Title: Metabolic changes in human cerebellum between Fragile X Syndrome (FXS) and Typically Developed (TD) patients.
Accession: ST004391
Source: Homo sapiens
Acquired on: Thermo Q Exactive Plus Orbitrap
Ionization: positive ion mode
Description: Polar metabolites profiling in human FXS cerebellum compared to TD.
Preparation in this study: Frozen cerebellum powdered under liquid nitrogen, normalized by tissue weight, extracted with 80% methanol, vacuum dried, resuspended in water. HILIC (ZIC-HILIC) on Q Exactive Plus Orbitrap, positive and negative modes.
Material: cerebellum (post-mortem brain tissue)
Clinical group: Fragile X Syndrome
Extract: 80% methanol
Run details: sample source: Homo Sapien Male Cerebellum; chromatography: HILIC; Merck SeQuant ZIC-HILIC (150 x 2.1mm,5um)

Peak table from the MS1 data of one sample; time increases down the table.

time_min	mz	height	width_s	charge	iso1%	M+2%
8.46	270.148	2.8e4	19	-	-	-
8.46	304.175	2.8e4	16	-	-	-
8.46	575.209	2.7e4	9	-	-	-
8.46	116.034	2.4e4	12	-	-	-
8.48	155.043	6.4e4	15	-	-	-
8.48	177.025	5.7e4	10	-	-	-
8.48	137.025	2.6e4	10	-	-	-
8.48	180.159	2.4e4	35	-	-	-
8.50	137.046	5.8e4	88	-	-	-
8.50	201.160	5.3e4	7	-	-	-
8.50	360.150	3.8e4	19	-	-	-
8.50	230.007	3.4e4	13	-	-	-
8.50	157.170	2.9e4	12	-	-	-
8.50	98.072	2.9e4	22	-	-	-
8.50	97.040	2.5e4	15	-	-	-
8.50	226.180	2.3e4	12	-	-	-
8.53	172.060	1.6e5	15	-	-	-
8.53	128.954	1.3e5	10	-	-	-
8.53	144.927	6.9e4	13	-	-	-
8.53	175.131	3.4e4	35	-	-	-
8.53	248.931	3.4e4	9	-	-	-
8.53	709.516	2.7e4	19	-	-	-
8.53	155.997	2.6e4	10	-	-	-
8.53	666.131	2.5e4	9	-	-	-
8.53	100.040	2.4e4	10	-	-	-
8.55	250.927	4.3e4	12	-	-	-
8.55	222.962	3.4e4	12	-	-	-
8.55	251.070	2.6e4	10	-	-	-
8.55	125.082	2.2e4	15	-	-	-
8.58	162.983	3.8e4	20	-	-	-
8.58	186.196	3.4e4	57	-	-	-
8.58	234.035	3.0e4	9	-	-	-
8.58	298.957	2.8e4	7	-	-	-
8.58	73.085	2.5e4	13	-	-	-
8.60	80.050	1.5e5	17	-	-	-
8.60	212.053	1.1e5	15	-	-	-
8.60	79.042	5.1e4	16	-	-	-
8.60	252.144	3.4e4	23	-	-	-
8.60	156.150	2.9e4	15	-	-	-
8.60	137.946	2.6e4	12	-	-	-
8.63	82.066	6.4e4	13	-	-	-
8.63	139.050	5.2e4	82	-	-	-
8.63	168.044	4.7e4	7	-	-	-
8.63	126.103	3.8e4	52	-	-	-
8.63	82.014	2.5e4	6	-	-	-
8.63	164.136	2.3e4	13	-	-	-
8.65	202.071	1.5e5	13	-	-	-
8.65	150.014	5.9e4	7	-	-	-
8.65	352.055	5.5e4	12	-	-	-
8.65	228.123	2.7e4	19	-	-	-
8.68	364.010	5.3e4	12	-	-	-
8.68	227.114	4.9e4	6	-	-	-
8.68	128.996	4.2e4	12	-	-	-
8.68	266.988	4.1e4	17	-	-	-
8.68	213.952	3.4e4	6	-	-	-
8.68	228.027	3.2e4	15	-	-	-
8.70	76.040	1.5e5	12	-	-	-
8.70	212.084	9.9e4	54	-	-	-
8.70	212.087	9.9e4	23	-	-	-
8.70	380.095	8.6e4	19	-	-	-
8.70	216.008	4.8e4	15	-	-	-
8.70	172.986	4.3e4	12	-	-	-
8.70	212.081	4.3e4	23	-	-	-
8.70	209.069	3.8e4	13	-	-	-
8.70	176.092	3.2e4	35	-	-	-
8.72	381.079	1.7e5	16	-	-	-
8.72	364.121	1.6e5	20	-	-	-
8.72	260.027	1.5e5	13	-	-	-
8.72	263.074	8.9e4	13	-	-	-
8.72	342.139	8.4e4	26	-	-	-
8.72	375.010	7.0e4	10	-	-	-
8.72	207.998	6.4e4	10	-	-	-
8.72	279.012	6.0e4	9	-	-	-
8.72	511.064	5.9e4	7	-	-	-
8.72	519.179	5.6e4	9	-	-	-
8.72	279.047	5.0e4	13	-	-	-
8.72	239.970	4.8e4	15	-	-	-
8.72	461.139	4.5e4	13	-	-	-
8.72	394.997	4.5e4	9	-	-	-
8.72	374.013	4.2e4	9	-	-	-
8.72	150.091	3.2e4	28	-	-	-
8.72	140.996	2.9e4	16	-	-	-
8.72	601.048	2.5e4	6	-	-	-
8.75	148.042	6.6e4	7	-	-	-
8.75	203.012	6.5e4	17	-	-	-
8.75	173.021	6.3e4	9	-	-	-
8.75	276.001	6.3e4	14	-	-	-
8.75	150.076	6.0e4	14	-	-	-
8.75	130.044	5.9e4	7	-	-	-
8.75	215.094	5.8e4	25	-	-	-
8.75	252.107	4.8e4	9	-	-	-
8.75	309.022	4.7e4	12	-	-	-
8.75	523.146	4.7e4	6	-	-	-
8.75	179.049	4.0e4	10	-	-	-
8.75	170.093	3.8e4	44	-	-	-
8.75	191.970	3.3e4	14	-	-	-
8.75	239.106	3.2e4	25	-	-	-
8.75	156.102	3.1e4	55	-	-	-
8.75	242.175	3.0e4	102	-	-	-
8.75	132.150	3.0e4	39	-	-	-
